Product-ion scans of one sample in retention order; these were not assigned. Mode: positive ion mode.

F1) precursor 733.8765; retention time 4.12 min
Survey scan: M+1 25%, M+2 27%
strong (>30%): 241.9979 243.9978 339.9691 341.9749 437.9439 439.9489
medium (5-30%): 136.9427 234.9089 236.9140 236.9335 243.0067 332.8915 332.9120 334.8969 438.9414 537.9232 537.9362
weak (<5%): 136.9361 138.9330 176.8710 234.9369 241.2443 242.9892 340.9726 340.9907 372.8184 432.8654 535.8979

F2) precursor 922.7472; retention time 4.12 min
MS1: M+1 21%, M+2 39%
strong (>30%): 332.8915 334.8789 528.8492 530.8417 628.8177
medium (5-30%): 234.9240 236.9075 430.8709 432.8567 626.8284 666.7570
weak (<5%): 136.9328 331.8591 333.9024 431.5157 431.8661 431.8836 437.9675 470.8039 527.1895 529.8644 529.8838 532.8444 568.7742 568.8044 630.8491 724.7939 822.7802

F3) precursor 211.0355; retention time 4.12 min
strong (>30%): 112.8970

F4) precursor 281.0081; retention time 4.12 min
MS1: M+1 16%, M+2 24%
strong (>30%): 84.9113 281.0040

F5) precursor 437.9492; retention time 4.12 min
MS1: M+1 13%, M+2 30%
strong (>30%): 241.9984
weak (<5%): 136.9396

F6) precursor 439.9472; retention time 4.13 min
strong (>30%): 241.9962 243.9961
medium (5-30%): 40.9618 138.9349
weak (<5%): 94.9362 136.9347 241.2535 242.9897 243.2328 243.2460

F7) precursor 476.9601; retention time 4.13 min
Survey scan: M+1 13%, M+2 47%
strong (>30%): 281.0134
weak (<5%): 243.9961 280.1354 318.9602

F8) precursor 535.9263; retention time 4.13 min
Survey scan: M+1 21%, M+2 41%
strong (>30%): 241.9962
weak (<5%): 136.9363 234.9202 339.9853

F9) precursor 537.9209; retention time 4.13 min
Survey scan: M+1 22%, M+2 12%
strong (>30%): 241.9962 244.0027
medium (5-30%): 136.9429 176.8732 234.9223
weak (<5%): 94.9239 138.9300 236.9123 241.2426 243.0006 243.0116 281.0440 339.9620 339.9827 341.9444 341.9704

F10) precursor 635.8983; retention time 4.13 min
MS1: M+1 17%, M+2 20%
strong (>30%): 242.0027 243.9983
medium (5-30%): 136.9396 176.8751 234.9180 236.9188 339.9775 341.9834 437.9595 439.9438
weak (<5%): 112.8940 138.9399 241.2513 243.0072 297.9557 310.8412 310.8585 311.8652 332.8947 340.9706 342.0172 372.8300 395.9310 437.9771 437.9889

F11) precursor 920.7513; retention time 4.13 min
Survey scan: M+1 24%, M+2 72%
strong (>30%): 332.8922 528.8535 626.8226
medium (5-30%): 234.9115 430.8571
weak (<5%): 724.8067

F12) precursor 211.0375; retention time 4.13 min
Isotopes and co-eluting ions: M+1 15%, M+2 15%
strong (>30%): 112.8970
medium (5-30%): 112.5538

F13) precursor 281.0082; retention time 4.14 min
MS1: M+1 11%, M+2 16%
strong (>30%): 84.9075 85.0279

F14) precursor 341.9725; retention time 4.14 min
strong (>30%): 40.9609 241.9896 243.9917
medium (5-30%): 176.8676 243.9742

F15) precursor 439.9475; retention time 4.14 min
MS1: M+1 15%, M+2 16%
strong (>30%): 242.0006 243.9939
medium (5-30%): 40.9618
weak (<5%): 94.9266 136.9380 137.9363 138.9399 236.9058 241.2557 242.9940 243.2394

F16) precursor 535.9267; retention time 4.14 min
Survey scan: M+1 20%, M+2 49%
strong (>30%): 242.0006
weak (<5%): 136.9413 234.9202

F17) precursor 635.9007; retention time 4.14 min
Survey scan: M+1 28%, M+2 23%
strong (>30%): 241.9962 243.9961
medium (5-30%): 234.9137 339.9672 341.9652 439.9556
weak (<5%): 136.9363 138.9349 176.8807 236.9188 242.9918 437.9595

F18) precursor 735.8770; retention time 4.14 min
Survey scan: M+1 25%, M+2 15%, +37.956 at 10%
strong (>30%): 241.9896 244.0027 339.9646 341.9548 341.9834 439.9350 441.9503
medium (5-30%): 136.9446 176.8713 234.9072 236.9145 238.9216 242.9962 245.0091 245.9888 332.8870 334.8950 336.8806 336.9064 340.9629 340.9784 342.9794 343.9716 437.9565 438.9776 440.9436 537.9307 539.9305

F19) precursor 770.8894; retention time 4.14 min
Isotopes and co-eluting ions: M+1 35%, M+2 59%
strong (>30%): 281.0110 378.9927 476.9625
medium (5-30%): 416.9328 514.9182 574.9315
weak (<5%): 136.9347 178.8748 234.9115 241.9918 318.9477 318.9652 318.9803 332.8922 334.8847 374.8079 374.8378 376.8019 376.8347 378.8040 416.9815 514.9597 574.9854 612.9089 612.9437 672.8828 672.9083 672.9338

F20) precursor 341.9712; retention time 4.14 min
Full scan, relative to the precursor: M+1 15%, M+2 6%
strong (>30%): 40.9636 241.9981 242.0156 244.0024
medium (5-30%): 94.9279 149.9337

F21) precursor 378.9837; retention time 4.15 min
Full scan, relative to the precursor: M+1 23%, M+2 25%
strong (>30%): 281.0083
weak (<5%): 84.9074 182.8867

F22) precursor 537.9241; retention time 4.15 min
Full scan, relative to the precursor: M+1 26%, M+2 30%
strong (>30%): 241.9959 244.0002
medium (5-30%): 136.9378 138.9364 236.9164 242.9937 341.9751
weak (<5%): 94.9265 137.9394 176.8711 234.9005 234.9242 236.8947 236.9293 241.2423 241.2641 242.9806 243.0178 243.2435 243.2567 280.9966 297.9675 339.9460 339.9668 339.9979

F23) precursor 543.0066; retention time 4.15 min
strong (>30%): 241.9981
weak (<5%): 136.9263 136.9493 150.9523 234.9112 241.2336 243.0156 339.9668 346.9277

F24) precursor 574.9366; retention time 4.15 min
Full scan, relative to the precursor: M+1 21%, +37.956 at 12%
strong (>30%): 281.0107
weak (<5%): 136.9378 234.9134 241.9981 280.1304 280.1562 318.9674 318.9824 378.9813

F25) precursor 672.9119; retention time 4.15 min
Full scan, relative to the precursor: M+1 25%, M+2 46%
strong (>30%): 281.0107 378.9895
medium (5-30%): 234.9156 476.9712
weak (<5%): 136.9329 136.9444 280.1351 318.9674 332.8917 377.8032 378.8254 416.9437 514.9240

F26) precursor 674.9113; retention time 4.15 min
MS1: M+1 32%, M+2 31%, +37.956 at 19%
strong (>30%): 281.0107 283.0095
medium (5-30%): 236.9228 282.0033 320.9531 378.9786 379.0196 380.9837 416.9495 418.9317 476.9742 478.9496 478.9680
weak (<5%): 136.9411 176.8786 178.8689 234.9112 234.9263 241.9937 281.9891 318.9423 318.9649 332.8763 334.8791 378.8774 379.9860 416.9265 516.9316

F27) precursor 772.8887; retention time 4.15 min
strong (>30%): 281.0083 283.0023 378.9841 476.9650 478.9742
medium (5-30%): 176.8767 234.9134 236.9077 282.0127 318.9523 320.9556 332.8892 334.8766 334.8920 380.0024 380.9892 416.9581 418.9346 475.4900 477.9507 477.9814 514.9176 516.9029 574.9308 576.9138 576.9407 576.9677 614.8997

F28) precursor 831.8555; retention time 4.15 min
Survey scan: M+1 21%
strong (>30%): 437.9384 439.9580
medium (5-30%): 234.9069 234.9199 236.9207 241.9981 242.0134 243.9936 332.8994 332.9148 334.9023 339.9694 340.0031 341.9622 372.8404 430.8712 432.8745 477.8892 528.8593 535.9016 535.9211 535.9568 537.9366 633.8779 633.8956 633.9239 635.8784 635.9067

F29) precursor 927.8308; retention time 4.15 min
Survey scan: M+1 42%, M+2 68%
strong (>30%): 437.9442 535.9276 633.9097
medium (5-30%): 234.9199 241.9828 242.0068 332.8943 339.9694 430.8712 528.8463 528.8851 731.8368 731.8710
weak (<5%): 234.9328 335.8905 336.8957 337.8868 339.9486 430.8858 431.8723 432.8657 434.8473 434.8737 530.8680 533.8606 626.8570 631.8381 633.8425

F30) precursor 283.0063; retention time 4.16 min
strong (>30%): 40.9600

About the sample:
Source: Homo sapiens
Mass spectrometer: ABI Sciex 6600 TripleTOF
Study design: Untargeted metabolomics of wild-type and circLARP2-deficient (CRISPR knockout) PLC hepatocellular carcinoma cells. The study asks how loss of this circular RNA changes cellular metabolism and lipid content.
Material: Cultured cells
Strain: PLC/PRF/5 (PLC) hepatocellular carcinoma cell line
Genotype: circLARP2 knockout
Run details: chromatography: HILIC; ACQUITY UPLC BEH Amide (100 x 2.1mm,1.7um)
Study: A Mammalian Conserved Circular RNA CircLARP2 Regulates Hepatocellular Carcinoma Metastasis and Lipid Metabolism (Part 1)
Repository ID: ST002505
